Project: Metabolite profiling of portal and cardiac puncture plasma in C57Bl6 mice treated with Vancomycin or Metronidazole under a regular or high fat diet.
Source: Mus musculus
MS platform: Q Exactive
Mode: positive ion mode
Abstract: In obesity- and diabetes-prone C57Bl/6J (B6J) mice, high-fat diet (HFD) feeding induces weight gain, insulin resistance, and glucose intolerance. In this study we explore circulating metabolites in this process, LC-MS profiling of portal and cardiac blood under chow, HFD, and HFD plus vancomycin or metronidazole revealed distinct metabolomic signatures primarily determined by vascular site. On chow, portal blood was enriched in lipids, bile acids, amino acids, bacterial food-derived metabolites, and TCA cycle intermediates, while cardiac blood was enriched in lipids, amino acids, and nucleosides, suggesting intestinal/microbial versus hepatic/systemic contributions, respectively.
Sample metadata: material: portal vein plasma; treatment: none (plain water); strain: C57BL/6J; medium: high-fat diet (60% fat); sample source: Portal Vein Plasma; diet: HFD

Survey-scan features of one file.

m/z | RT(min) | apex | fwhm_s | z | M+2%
668.182 | 3.38 | 2.4e5 | 12 | - | -
74.060 | 3.39 | 2.2e5 | 14 | - | -
684.137 | 3.39 | 5.8e5 | 10 | - | -
654.126 | 3.40 | 4.0e5 | 10 | - | -
648.161 | 3.40 | 2.5e5 | 10 | - | -
668.142 | 3.40 | 1.7e6 | 15 | 1 | -
685.168 | 3.40 | 8.5e5 | 16 | - | -
700.132 | 3.40 | 5.9e5 | 9 | - | -
74.350 | 3.40 | 2.5e5 | 4 | - | -
652.149 | 3.41 | 1.8e6 | 13 | 1 | -
199.143 | 3.41 | 9.5e5 | 13 | 1 | -
667.179 | 3.41 | 7.1e5 | 11 | - | -
631.158 | 3.41 | 5.8e5 | 15 | - | -
74.351 | 3.41 | 4.2e5 | 5 | - | -
774.214 | 3.41 | 3.4e5 | 9 | - | -
125.090 | 3.41 | 2.5e5 | 12 | - | -
686.136 | 3.41 | 2.0e5 | 9 | - | -
670.140 | 3.41 | 4.4e5 | 16 | 1 | -
686.172 | 3.41 | 3.5e5 | 17 | - | -
654.147 | 3.42 | 4.7e5 | 12 | 1 | -
701.136 | 3.42 | 2.5e5 | 9 | - | -
673.176 | 3.42 | 3.2e5 | 12 | - | -
190.052 | 3.45 | 2.6e5 | 13 | - | -
147.101 | 3.47 | 3.2e5 | 19 | - | -
165.111 | 3.48 | 2.1e6 | 10 | - | -
667.135 | 3.48 | 2.0e6 | 15 | - | -
698.208 | 3.48 | 2.2e5 | 11 | - | -
182.138 | 3.50 | 5.5e5 | 16 | - | -
192.068 | 3.50 | 2.4e5 | 11 | - | -
669.130 | 3.51 | 4.8e5 | 14 | - | -
660.484 | 3.51 | 2.0e5 | 27 | - | -
697.205 | 3.51 | 4.3e5 | 13 | - | -
666.126 | 3.52 | 5.4e5 | 18 | - | -
650.131 | 3.53 | 2.0e5 | 7 | - | -
705.131 | 3.54 | 2.0e5 | 6 | 1 | -
208.063 | 3.54 | 9.6e5 | 10 | - | -
703.134 | 3.54 | 3.2e5 | 7 | - | -
223.987 | 3.55 | 3.4e5 | 55 | - | -
298.220 | 3.55 | 3.0e5 | 20 | - | -
165.111 | 3.60 | 1.5e6 | 3 | - | -
211.188 | 3.60 | 9.2e5 | 14 | - | -
281.194 | 3.60 | 8.2e5 | 19 | - | -
121.068 | 3.65 | 5.2e5 | 11 | 1 | -
116.045 | 3.65 | 1.2e6 | 12 | - | -
123.050 | 3.65 | 2.2e5 | 2 | - | -
231.071 | 3.66 | 2.7e5 | 14 | - | -
74.096 | 3.67 | 7.3e5 | 16 | - | -
123.050 | 3.68 | 4.1e5 | 2 | - | -
254.100 | 3.68 | 3.1e5 | 12 | - | -
180.064 | 3.68 | 4.3e5 | 13 | - | -
251.076 | 3.68 | 2.3e5 | 16 | 1 | -
426.321 | 3.68 | 2.3e5 | 21 | - | -
718.525 | 3.69 | 2.1e5 | 27 | - | -
176.037 | 3.70 | 9.1e5 | 11 | - | -
240.034 | 3.70 | 8.7e5 | 11 | 1 | -
123.050 | 3.70 | 5.3e5 | 2 | - | -
115.050 | 3.70 | 3.4e5 | 14 | - | -
529.357 | 3.71 | 3.9e5 | 9 | 1 | -
250.986 | 3.71 | 3.9e5 | 35 | - | -
137.045 | 3.71 | 2.3e5 | 15 | - | -
455.342 | 3.71 | 3.2e5 | 22 | 2 | -
134.026 | 3.71 | 2.8e5 | 10 | - | -
129.065 | 3.72 | 2.2e6 | 5 | - | -
210.113 | 3.72 | 3.1e5 | 8 | - | -
193.087 | 3.72 | 2.5e5 | 8 | - | -
147.076 | 3.73 | 2.5e6 | 11 | 1 | -
124.052 | 3.73 | 5.9e5 | 10 | - | -
129.065 | 3.74 | 2.4e6 | 1 | 1 | -
247.091 | 3.74 | 4.7e5 | 16 | 1 | -
356.261 | 3.75 | 3.2e5 | 20 | - | -
129.065 | 3.76 | 2.5e6 | 3 | - | -
74.096 | 3.76 | 7.6e5 | 5 | - | -
314.085 | 3.76 | 3.1e5 | 8 | - | -
96.044 | 3.76 | 2.0e5 | 11 | - | -
238.142 | 3.77 | 2.4e5 | 11 | - | -
185.127 | 3.78 | 5.5e5 | 11 | 1 | -
130.049 | 3.79 | 8.6e5 | 14 | - | -
226.163 | 3.82 | 2.6e5 | 14 | - | -
414.303 | 3.82 | 2.5e5 | 17 | - | -
153.040 | 3.83 | 1.8e6 | 15 | - | -
152.099 | 3.83 | 3.4e5 | 13 | - | -
135.101 | 3.83 | 2.7e5 | 77 | - | -
173.077 | 3.83 | 2.4e5 | 13 | - | -
89.059 | 3.83 | 3.6e5 | 16 | - | -
168.122 | 3.84 | 9.7e5 | 13 | 1 | -
162.075 | 3.85 | 2.1e5 | 13 | - | -
302.121 | 3.86 | 5.0e5 | 16 | - | -
133.085 | 3.89 | 6.1e5 | 16 | 1 | -
230.101 | 3.89 | 3.3e5 | 12 | 1 | -
163.086 | 3.89 | 2.3e5 | 11 | - | -
162.054 | 3.92 | 4.7e5 | 10 | - | -
184.985 | 3.93 | 2.7e5 | 52 | - | -
646.468 | 3.94 | 2.3e5 | 18 | - | -
704.509 | 3.94 | 3.4e5 | 17 | 1 | -
86.060 | 3.97 | 7.0e5 | 8 | - | -
448.334 | 3.98 | 1.1e6 | 13 | 1 | -
498.285 | 3.98 | 4.9e5 | 14 | 1 | -
480.275 | 3.98 | 4.9e5 | 13 | - | -
762.550 | 3.98 | 4.1e5 | 16 | - | -
419.313 | 3.98 | 6.2e5 | 13 | 2 | -
